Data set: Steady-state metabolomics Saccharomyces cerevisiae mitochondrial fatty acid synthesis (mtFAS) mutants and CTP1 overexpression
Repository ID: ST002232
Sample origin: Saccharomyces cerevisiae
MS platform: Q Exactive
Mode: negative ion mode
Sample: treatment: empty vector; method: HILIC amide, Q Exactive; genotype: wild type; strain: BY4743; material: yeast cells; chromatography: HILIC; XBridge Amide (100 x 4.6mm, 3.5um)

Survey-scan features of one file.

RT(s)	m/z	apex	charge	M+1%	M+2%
493	638.199	1.2e7	1	30	-
493	603.244	4.9e6	-	-	-
493	203.083	4.3e6	-	-	-
493	388.118	5.1e6	-	-	-
493	392.065	4.9e6	-	-	-
493	219.099	2.4e7	-	-	-
493	164.072	2.3e7	-	-	-
493	135.030	2.0e7	-	-	-
493	158.082	1.9e7	-	-	-
493	143.035	1.8e7	-	-	-
493	278.124	1.7e7	1	13	-
493	262.075	1.5e7	-	-	-
493	274.129	1.4e7	1	13	-
493	193.035	1.3e7	1	9	-
493	360.130	1.1e7	1	16	-
493	128.036	1.1e7	-	-	-
493	253.131	9.0e6	-	-	-
493	73.029	8.5e6	-	-	-
493	326.124	7.7e6	-	-	-
493	367.105	7.6e6	1	15	-
493	278.981	7.5e6	-	-	-
493	236.093	6.3e6	-	-	-
493	72.993	6.2e6	-	-	-
493	181.072	6.2e6	-	-	-
493	195.051	6.0e6	-	-	-
493	312.054	5.0e6	-	-	-
493	117.929	4.8e6	-	-	-
493	103.004	4.6e6	-	-	-
493	191.020	4.3e6	-	-	-
493	163.025	4.3e6	-	-	-
493	131.085	4.0e6	-	-	-
493	188.093	3.8e6	-	-	-
493	115.004	3.6e6	-	-	-
494	656.155	4.9e6	-	-	-
494	87.009	2.0e7	-	-	-
494	131.035	1.2e7	-	-	-
494	241.012	1.2e7	1	7	-
494	96.960	6.0e6	-	-	-
494	342.119	6.0e6	-	-	-
494	173.039	5.3e6	1	14	-
494	125.025	5.0e6	-	-	-
494	222.077	4.3e6	-	-	-
495	83.014	7.9e6	-	-	-
496	89.025	2.0e7	-	-	-
496	158.082	9.8e6	1	6	-
496	72.993	9.8e6	-	-	-
496	71.016	8.4e6	-	-	-
496	135.030	8.2e6	-	-	-
496	105.020	4.5e6	-	-	-
496	296.135	4.1e6	-	-	-
496	219.099	1.6e7	1	9	-
496	214.108	1.6e7	-	-	-
496	129.049	1.2e7	-	-	-
496	173.039	1.0e7	-	-	-
496	241.012	8.9e6	-	-	-
496	226.108	8.0e6	1	13	-
496	278.124	6.2e6	-	-	-
496	149.047	5.6e6	-	-	-
496	399.099	4.8e6	-	-	-
496	244.065	4.5e6	-	-	-
496	222.077	3.6e6	-	-	-
497	638.199	5.8e6	1	34	-
497	656.156	3.8e6	-	-	-
497	129.050	1.0e7	-	-	-
497	83.025	6.3e6	-	-	-
497	91.030	5.7e6	-	-	-
497	296.135	5.2e6	-	-	-
497	132.057	4.8e6	-	-	-
497	134.036	4.6e6	-	-	-
497	148.052	4.4e6	-	-	-
497	122.036	4.1e6	-	-	-
497	107.036	4.0e6	-	-	-
497	145.052	3.9e6	-	-	-
498	87.009	2.2e7	-	-	-
498	131.035	1.5e7	-	-	-
498	95.014	1.4e7	-	-	-
498	128.036	1.1e7	-	-	-
498	83.014	5.8e6	-	-	-
498	102.028	5.1e6	-	-	-
498	111.020	4.0e6	-	-	-
498	75.009	7.7e6	-	-	-
499	73.029	9.8e6	-	-	-
499	294.119	8.2e6	1	11	-
499	360.130	1.9e7	1	17	6
499	262.075	1.8e7	-	-	-
499	232.119	1.6e7	1	16	-
499	135.030	1.3e7	-	-	-
499	72.993	1.2e7	-	-	-
499	103.004	9.8e6	-	-	-
499	163.025	8.7e6	-	-	-
499	105.020	7.4e6	-	-	-
499	96.960	6.6e6	-	-	-
499	145.014	6.0e6	-	-	-
499	191.020	5.9e6	-	-	-
499	322.114	5.7e6	-	-	-
499	144.030	4.5e6	-	-	-
499	133.014	4.1e6	-	-	-
499	214.109	1.8e7	1	11	-
499	172.098	1.6e7	1	10	14
499	236.093	1.0e7	1	14	-
499	326.124	9.6e6	1	14	-
499	274.130	9.1e6	-	-	-
499	353.102	8.7e6	1	15	-
499	211.001	8.1e6	-	-	-
499	207.089	7.7e6	-	-	-
499	226.109	7.3e6	-	-	-
499	366.109	7.1e6	-	-	-
499	232.065	6.5e6	-	-	-
499	190.055	6.4e6	-	-	-
499	250.075	6.4e6	1	12	-
499	342.119	6.1e6	1	15	-
499	232.083	6.0e6	-	-	-
499	283.105	5.7e6	-	-	-
499	381.130	5.4e6	1	24	-
499	278.981	5.4e6	-	-	-
499	301.104	4.9e6	-	-	-
499	399.100	4.5e6	-	-	-
499	230.115	4.4e6	-	-	-
499	262.039	4.1e6	1	21	-
499	274.141	3.9e6	-	-	-
499	117.929	3.8e6	-	-	-
499	203.083	3.6e6	-	-	-
500	638.199	3.8e6	-	-	-
500	83.025	5.5e6	-	-	-
500	91.030	3.9e6	-	-	-
500	129.020	1.9e7	-	-	-
500	99.009	1.4e7	-	-	-
500	175.025	1.1e7	-	-	-
500	159.030	1.1e7	-	-	-
500	117.020	8.2e6	-	-	-
500	115.004	6.7e6	-	-	-
500	98.025	6.0e6	-	-	-
500	223.046	5.9e6	-	-	-
500	147.030	5.0e6	-	-	-
500	127.004	4.5e6	-	-	-
500	111.009	4.4e6	-	-	-
501	355.088	4.1e6	-	-	-
501	310.096	2.3e7	-	-	-
501	253.130	2.1e7	-	-	-
501	367.105	1.9e7	-	-	-
501	244.119	1.2e7	-	-	-
501	172.098	1.2e7	-	-	-
501	214.109	1.1e7	-	-	-
501	129.049	9.9e6	1	15	-
501	116.929	9.8e6	-	-	-
501	342.119	9.0e6	-	-	-
501	252.088	8.1e6	-	-	-
501	381.130	7.1e6	-	-	-
501	230.114	6.0e6	-	-	-
501	232.119	5.8e6	-	-	-
502	91.030	3.9e6	-	-	-
502	195.051	2.2e7	-	-	-
502	129.020	2.2e7	1	6	-
502	99.009	1.6e7	-	-	-
502	72.993	1.3e7	-	-	-
502	175.025	1.2e7	1	6	-
502	159.030	1.1e7	-	-	-
502	117.020	1.0e7	-	-	-
502	103.004	1.0e7	-	-	-
502	115.004	8.1e6	-	-	-
502	145.014	7.4e6	-	-	-
502	141.020	7.2e6	1	7	-
502	215.033	7.0e6	-	-	-
502	105.020	6.9e6	-	-	-
502	83.014	6.8e6	-	-	-
502	191.020	6.4e6	-	-	-
502	98.025	6.0e6	-	-	-
502	223.046	5.6e6	-	-	-
502	163.025	5.5e6	-	-	-
502	135.030	5.1e6	-	-	-
502	147.030	5.1e6	-	-	-
502	133.015	4.2e6	-	-	-
502	237.062	3.8e6	-	-	-
503	355.088	4.5e6	-	-	-
503	87.009	1.1e7	-	-	-
504	116.929	2.1e7	-	-	-
504	217.030	1.6e7	-	-	-
504	135.030	7.5e6	-	-	-
504	96.960	6.9e6	-	-	-
504	203.112	6.3e6	-	-	-
504	207.089	5.3e6	-	-	-
504	173.093	3.9e6	-	-	-
504	105.020	3.8e6	-	-	-
505	230.115	4.7e6	-	-	-
505	334.134	4.4e6	-	-	-
505	173.039	4.3e6	-	-	-
505	291.102	4.1e6	-	-	-
505	301.104	4.1e6	-	-	-
505	163.099	4.0e6	-	-	-
505	257.114	3.6e6	-	-	-
506	294.119	1.8e7	-	-	-
506	72.993	1.6e7	-	-	-
506	128.036	1.3e7	-	-	-
506	217.030	1.2e7	-	-	-
506	175.073	8.6e6	-	-	-
506	105.020	7.1e6	-	-	-
506	135.030	6.9e6	-	-	-
506	131.046	5.9e6	-	-	-
506	111.009	4.7e6	-	-	-
506	222.062	4.0e6	-	-	-
